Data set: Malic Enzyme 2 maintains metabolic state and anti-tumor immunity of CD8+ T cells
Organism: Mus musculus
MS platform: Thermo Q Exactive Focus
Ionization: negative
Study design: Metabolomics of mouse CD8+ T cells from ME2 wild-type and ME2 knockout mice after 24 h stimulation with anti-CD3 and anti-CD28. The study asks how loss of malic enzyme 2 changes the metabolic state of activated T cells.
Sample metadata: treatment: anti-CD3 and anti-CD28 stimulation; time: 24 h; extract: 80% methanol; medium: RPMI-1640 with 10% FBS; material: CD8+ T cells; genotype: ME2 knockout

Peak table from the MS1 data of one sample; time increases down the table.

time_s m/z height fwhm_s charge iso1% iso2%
8 159.010 8.7e5 26 - - -
9 116.929 5.3e5 5 - - -
9 179.038 2.4e5 33 - - -
10 154.948 5.4e5 5 - - -
15 154.948 5.1e5 4 - - -
15 116.929 4.8e5 5 - - -
15 179.989 2.2e5 9 - - -
19 154.948 5.5e5 14 - - -
20 116.929 5.6e5 17 - - -
20 178.984 1.8e5 108 - - -
21 180.992 3.5e5 26 - - -
21 393.114 2.6e5 6 1 28 -
23 289.088 3.2e5 6 1 28 -
24 256.064 1.3e5 8 - - -
24 513.136 1.3e5 10 1 40 -
26 106.041 4.9e5 11 - - -
28 194.940 2.9e5 34 - - -
28 197.061 8.6e5 5 1 14 -
29 146.966 2.0e6 11 - - -
31 159.010 7.3e5 4 - - -
33 317.083 4.1e5 6 1 19 -
36 116.929 5.3e5 13 - - -
36 120.017 2.4e5 18 - - -
37 134.973 6.8e5 64 - - -
37 138.020 3.5e5 42 - - -
37 179.989 2.5e5 27 - - -
39 159.010 7.9e5 8 - - -
39 135.045 1.3e5 7 - - -
39 121.030 9.1e5 5 1 10 -
40 213.056 9.0e5 6 1 14 -
41 146.966 2.0e6 5 - - -
41 159.010 6.9e5 11 - - -
43 162.960 3.8e5 30 - - -
45 141.924 5.3e5 33 - - -
47 182.989 6.0e5 30 1 5 -
47 179.038 2.1e5 9 - - -
48 116.929 4.9e5 13 - - -
48 126.905 4.0e5 13 - - -
49 146.966 2.1e6 7 - - -
51 154.948 4.8e5 18 - - -
51 106.041 8.4e5 6 1 5 -
51 120.017 2.3e5 100 - - -
52 179.038 2.0e5 7 - - -
53 73.030 7.7e5 7 - - -
54 112.986 9.8e5 15 - - -
57 159.010 7.0e5 12 - - -
57 180.992 3.2e5 23 - - -
57 333.078 1.8e5 9 1 25 -
58 179.038 2.2e5 16 - - -
62 121.030 4.8e5 8 - - -
62 116.929 4.5e5 8 - - -
67 194.940 2.8e5 10 - - -
68 159.010 7.0e5 10 - - -
68 180.992 3.1e5 7 - - -
69 76.970 1.9e6 22 - - -
69 205.160 1.4e6 43 - - -
69 141.924 5.5e5 38 - - -
69 162.960 3.5e5 71 - - -
70 154.948 4.1e5 5 - - -
71 116.929 4.8e5 8 - - -
71 119.947 3.2e5 75 - - -
73 106.041 6.7e5 4 - - -
74 194.940 2.5e5 8 - - -
76 179.038 2.4e5 25 - - -
78 279.914 3.0e5 8 - - -
78 180.992 3.0e5 13 - - -
81 106.041 4.5e5 4 - - -
82 196.995 6.6e5 74 - - -
83 76.970 1.8e6 6 - - -
83 154.948 4.0e5 13 - - -
84 116.929 5.1e5 76 - - -
84 180.992 2.8e5 20 - - -
85 159.010 6.2e5 17 - - -
85 194.940 2.7e5 14 - - -
89 279.915 2.8e5 7 - - -
90 159.010 5.9e5 18 - - -
91 119.947 3.4e5 12 - - -
95 141.924 5.4e5 6 - - -
96 134.973 6.0e5 9 - - -
96 157.124 4.4e5 110 - - -
99 73.030 8.9e5 50 - - -
99 106.041 7.4e5 4 - - -
99 109.041 1.3e5 6 - - -
105 201.020 3.5e5 113 - - -
105 194.940 2.6e5 29 - - -
105 180.992 2.1e5 5 - - -
106 141.924 5.5e5 12 - - -
107 172.958 1.0e6 55 - - -
109 279.915 2.9e5 7 - - -
109 218.977 1.7e5 36 - - -
109 180.992 2.6e5 5 - - -
111 176.984 6.9e5 36 - - -
111 134.973 6.2e5 53 - - -
111 121.030 6.1e5 43 - - -
111 159.010 5.8e5 40 - - -
111 106.041 5.5e5 5 - - -
111 156.955 1.6e5 14 - - -
113 241.051 2.0e5 11 1 14 -
114 119.947 3.2e5 28 - - -
115 666.061 7.8e5 6 1 44 12
115 207.946 2.3e5 43 - - -
115 180.992 2.3e5 9 - - -
118 106.041 1.1e6 3 - - -
118 489.279 6.1e5 9 1 36 -
118 91.030 1.7e5 6 - - -
118 109.041 1.3e5 5 - - -
120 90.010 2.2e5 10 - - -
121 98.949 5.9e5 7 - - -
121 378.158 2.9e5 5 - - -
121 421.227 1.8e5 7 - - -
121 333.172 1.6e5 4 - - -
121 283.111 1.4e5 6 - - -
121 182.989 6.5e5 126 - - -
121 321.211 5.2e5 5 - - -
121 411.106 3.2e5 4 - - -
121 371.113 2.8e5 13 - - -
121 134.895 2.8e5 67 - - -
121 319.159 2.4e5 8 - - -
121 407.155 1.8e5 11 - - -
121 100.946 1.7e5 6 - - -
121 146.961 1.6e5 11 - - -
122 305.141 1.3e6 8 1 14 -
122 485.284 8.7e5 7 1 33 -
122 309.175 8.0e5 7 1 23 -
122 96.960 6.2e5 5 - - -
122 279.164 4.8e5 5 - - -
122 581.318 4.3e5 5 - - -
122 79.957 3.4e5 6 - - -
122 337.206 3.3e5 6 - - -
122 381.233 3.0e5 7 - - -
122 353.216 2.6e5 6 - - -
122 79.958 2.0e5 6 - - -
122 593.279 1.7e5 6 - - -
123 531.304 8.4e5 5 1 24 -
123 347.152 7.2e5 6 - - -
123 96.959 5.3e5 6 - - -
123 569.260 3.9e5 4 - - -
123 349.131 3.7e5 7 - - -
123 118.993 2.9e5 47 - - -
123 179.038 2.6e5 65 - - -
123 383.119 2.3e5 6 - - -
123 841.424 2.1e5 5 - - -
123 638.264 2.1e5 6 - - -
123 251.132 1.6e5 7 - - -
123 95.952 1.5e5 7 - - -
123 95.951 1.4e5 6 - - -
123 627.339 1.4e5 6 - - -
123 127.002 1.4e5 40 - - -
124 83.025 1.1e6 10 - - -
124 353.201 4.7e5 6 1 25 -
124 237.117 4.5e5 6 - - -
124 417.212 4.1e5 5 - - -
124 465.306 2.7e5 8 - - -
124 213.079 1.9e5 12 - - -
124 153.992 1.8e5 13 - - -
125 114.936 7.6e5 37 - - -
125 397.227 4.4e5 5 - - -
125 613.323 2.9e5 5 - - -
125 599.307 2.8e5 4 - - -
125 183.012 2.0e5 5 - - -
125 337.185 1.7e5 5 - - -
125 365.178 1.5e5 6 - - -
125 425.259 1.5e5 6 - - -
126 187.007 6.9e5 5 - - -
126 141.924 6.2e5 63 - - -
126 419.068 4.6e5 6 - - -
126 172.992 4.3e5 6 - - -
126 351.130 3.3e5 15 - - -
126 162.983 3.2e5 30 - - -
126 353.050 2.7e5 4 - - -
126 351.162 2.0e5 3 - - -
126 441.254 1.5e5 6 - - -
126 456.091 1.4e5 29 - - -
127 250.145 4.6e5 7 - - -
127 396.147 2.6e5 6 - - -
127 279.128 2.3e5 6 - - -
127 390.119 2.2e5 34 - - -
127 410.163 1.8e5 7 - - -
127 183.005 1.8e5 7 - - -
127 283.138 1.5e5 5 - - -
127 653.303 1.4e5 8 - - -
128 167.837 3.6e5 6 - - -
128 279.922 3.2e5 22 - - -
128 178.881 3.2e5 7 - - -
128 169.834 2.9e5 6 - - -
128 309.154 2.6e5 6 - - -
128 283.111 1.8e5 5 - - -
128 194.856 1.5e5 6 - - -
128 158.871 1.4e5 7 - - -
128 156.955 1.3e5 21 - - -
128 196.853 1.3e5 6 - - -
129 265.141 1.1e6 5 - - -
129 146.966 1.0e6 6 - - -
129 148.907 5.4e5 6 - - -
129 204.914 1.7e5 22 - - -
129 865.504 1.6e5 7 - - -
129 180.992 1.6e5 6 - - -
130 179.989 3.6e5 72 - - -
130 841.504 2.5e5 8 1 52 -
130 281.143 2.3e5 5 - - -
